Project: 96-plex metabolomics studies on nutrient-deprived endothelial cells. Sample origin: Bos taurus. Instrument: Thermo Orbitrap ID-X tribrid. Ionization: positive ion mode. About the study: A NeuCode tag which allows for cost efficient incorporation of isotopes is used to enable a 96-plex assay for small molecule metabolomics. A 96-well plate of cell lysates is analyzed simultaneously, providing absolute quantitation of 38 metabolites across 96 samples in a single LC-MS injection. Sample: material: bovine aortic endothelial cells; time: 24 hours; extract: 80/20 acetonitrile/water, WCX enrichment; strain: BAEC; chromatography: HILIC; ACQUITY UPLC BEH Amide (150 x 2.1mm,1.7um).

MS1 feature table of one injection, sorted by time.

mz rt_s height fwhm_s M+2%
308.315 115 2.6e5 3 2
316.212 119 1.6e5 3 -
316.141 137 4.4e5 8 2
318.300 140 5.9e5 5 -
316.141 151 3.2e5 7 -
313.322 152 1.5e5 5 6
314.342 154 3.0e5 7 7
309.224 161 2.7e5 3 1
293.210 162 1.6e5 4 -
292.204 162 1.5e5 11 -
318.301 163 1.2e5 8 -
308.221 164 2.3e5 7 -
288.290 165 1.0e6 9 2
314.342 166 3.4e5 9 2
315.330 166 1.2e5 6 -
286.274 171 4.8e5 7 3
290.269 172 3.0e5 16 4
293.335 172 1.8e5 5 -
286.311 175 2.4e5 7 -
316.321 177 1.3e5 11 -
285.202 178 1.6e5 5 -
284.140 183 3.6e5 9 -
293.308 183 2.1e5 8 -
255.277 183 1.3e5 8 -
254.221 188 7.4e5 5 -
252.208 188 5.9e5 5 -
316.292 189 3.2e5 6 -
314.242 189 1.6e5 9 -
319.314 191 3.3e5 8 -
314.286 191 1.5e5 6 -
255.224 191 1.9e5 9 -
253.212 191 1.4e5 8 -
253.214 191 1.4e5 8 -
316.321 192 3.2e5 9 -
282.299 192 1.0e6 9 1
292.093 192 1.6e5 19 -
283.302 192 1.3e5 9 6
256.177 193 2.0e5 9 -
318.244 195 5.8e5 9 -
317.238 195 5.4e5 8 -
319.251 195 3.7e5 6 -
318.242 195 3.3e5 11 -
319.246 195 3.0e5 8 -
319.249 195 2.2e5 9 -
316.229 195 1.9e5 8 -
315.226 195 1.2e5 8 -
288.307 199 2.6e5 8 -
319.342 200 2.0e5 5 -
293.335 200 1.6e5 11 -
253.264 202 1.8e5 8 -
317.342 203 3.7e5 9 -
316.339 203 3.3e5 9 -
316.336 203 2.5e5 9 -
288.290 205 9.3e5 9 -
249.289 205 9.5e5 11 -
259.220 205 1.7e5 16 -
282.335 206 2.4e5 20 -
248.284 207 3.1e5 14 -
250.293 207 1.5e5 17 -
258.214 207 1.5e5 6 -
253.216 207 1.4e5 6 -
257.211 207 1.4e5 14 -
319.269 208 7.1e5 5 -
253.684 208 4.4e5 17 -
257.180 208 4.1e5 9 -
249.287 208 2.2e5 11 -
255.226 208 1.5e5 6 -
255.694 210 6.0e5 17 -
254.690 210 4.8e5 16 -
248.285 210 2.6e5 28 -
259.277 210 2.3e5 20 -
258.194 210 1.7e5 5 -
308.247 211 2.0e5 11 -
292.202 211 5.0e5 8 -
288.349 211 2.2e5 5 -
249.290 212 1.0e6 25 -
259.350 212 7.3e5 5 -
258.271 212 2.6e5 13 -
308.236 213 1.3e5 11 -
285.334 213 3.5e5 8 20
287.346 213 2.6e5 6 -
286.340 213 2.5e5 9 -
292.323 213 1.9e5 9 -
254.175 213 8.7e5 8 -
256.700 213 6.1e5 9 -
258.343 213 4.8e5 6 -
256.702 213 4.2e5 9 -
257.706 213 2.5e5 8 -
256.198 213 2.1e5 11 -
259.279 213 2.0e5 17 -
255.179 213 1.6e5 9 -
318.265 214 1.8e5 8 -
291.319 214 8.5e5 11 -
288.349 214 2.9e5 8 -
255.696 215 8.0e5 17 -
257.266 215 1.9e5 6 -
254.221 215 1.8e5 5 -
255.185 215 1.6e5 9 -
252.208 215 1.4e5 9 -
257.201 215 1.2e5 14 -
315.356 216 2.6e5 11 -
309.327 216 1.8e5 9 -
319.335 216 1.8e5 8 -
319.417 216 1.2e5 8 -
292.232 216 3.6e5 8 -
288.228 216 1.2e5 9 -
258.344 216 8.5e5 8 -
258.353 216 7.5e5 9 -
257.347 216 2.1e5 9 -
257.340 216 2.0e5 8 -
257.338 216 1.9e5 9 -
319.372 217 1.4e5 6 -
282.336 217 2.8e5 8 16
284.327 217 2.1e5 11 -
256.331 218 2.1e5 9 -
289.298 219 2.4e5 5 -
290.292 219 2.0e5 8 -
249.200 219 2.0e5 8 -
258.272 219 1.9e5 27 -
256.198 219 1.7e5 8 -
249.197 219 1.2e5 11 -
319.372 220 3.0e5 9 -
282.242 220 4.4e5 8 63
283.248 220 3.3e5 11 35
283.261 220 2.0e5 11 -
283.239 220 1.1e5 8 -
287.289 220 1.1e5 9 -
259.350 221 7.8e5 6 -
257.261 221 3.1e5 11 -
256.259 221 2.2e5 8 -
254.243 221 2.0e5 11 -
250.206 221 1.3e5 9 -
253.216 221 1.3e5 19 -
250.293 221 1.1e5 17 -
318.366 222 3.0e5 11 -
292.296 222 1.9e5 11 -
288.295 222 1.1e5 11 -
256.331 222 3.5e5 9 -
256.258 222 2.6e5 16 23
254.690 222 1.6e5 5 -
284.280 224 1.7e5 13 -
257.264 224 2.7e5 25 -
256.255 224 2.7e5 8 -
254.244 224 2.4e5 11 -
310.230 225 1.1e5 9 -
283.283 225 5.7e5 11 7
291.407 225 1.5e5 6 12
282.280 225 1.4e5 6 -
290.280 225 1.2e5 6 -
283.277 227 3.8e5 11 -
290.330 227 2.5e5 6 -
250.241 227 2.3e5 9 -
254.247 227 1.5e5 9 -
253.318 227 1.2e5 8 7
318.338 228 1.7e5 14 -
318.269 228 1.5e5 13 -
309.717 228 1.2e5 11 -
292.216 228 1.2e5 8 -
290.280 228 1.2e5 8 -
250.273 229 5.9e5 9 -
259.321 229 5.0e5 9 -
254.690 229 2.1e5 9 -
249.266 229 1.4e5 13 -
310.721 230 5.2e5 8 -
319.339 230 2.4e5 9 -
319.342 230 2.2e5 11 -
291.328 230 1.3e5 5 -
255.122 230 1.5e5 9 -
250.237 230 1.3e5 6 -
310.224 231 1.2e5 11 -
293.340 231 1.9e5 6 -
257.335 233 1.3e5 6 -
286.305 245 4.6e5 8 -
282.280 245 3.3e5 7 -
290.330 245 3.2e5 7 -
288.311 245 2.8e5 5 -
293.340 245 1.4e5 11 -
285.283 246 2.9e5 8 -
250.273 246 5.4e5 6 -
231.292 247 2.0e5 8 -
257.335 248 9.6e5 6 -
254.690 248 3.8e5 9 -
292.327 250 2.6e5 17 -
288.302 250 1.2e5 18 -
255.693 250 6.0e5 14 -
259.360 250 1.6e5 8 -
290.329 251 2.8e5 5 -
288.311 251 2.6e5 6 -
255.696 251 5.3e5 19 -
254.330 251 3.7e5 8 -
257.350 251 2.9e5 6 -
251.311 251 1.3e5 6 -
255.192 251 1.3e5 11 -
231.676 252 8.1e5 8 -
228.666 252 1.2e5 8 -
287.302 253 3.9e5 9 -
256.339 253 8.4e5 6 -
256.198 253 1.7e5 13 -
252.322 254 6.8e5 8 -
256.699 254 2.4e5 20 -
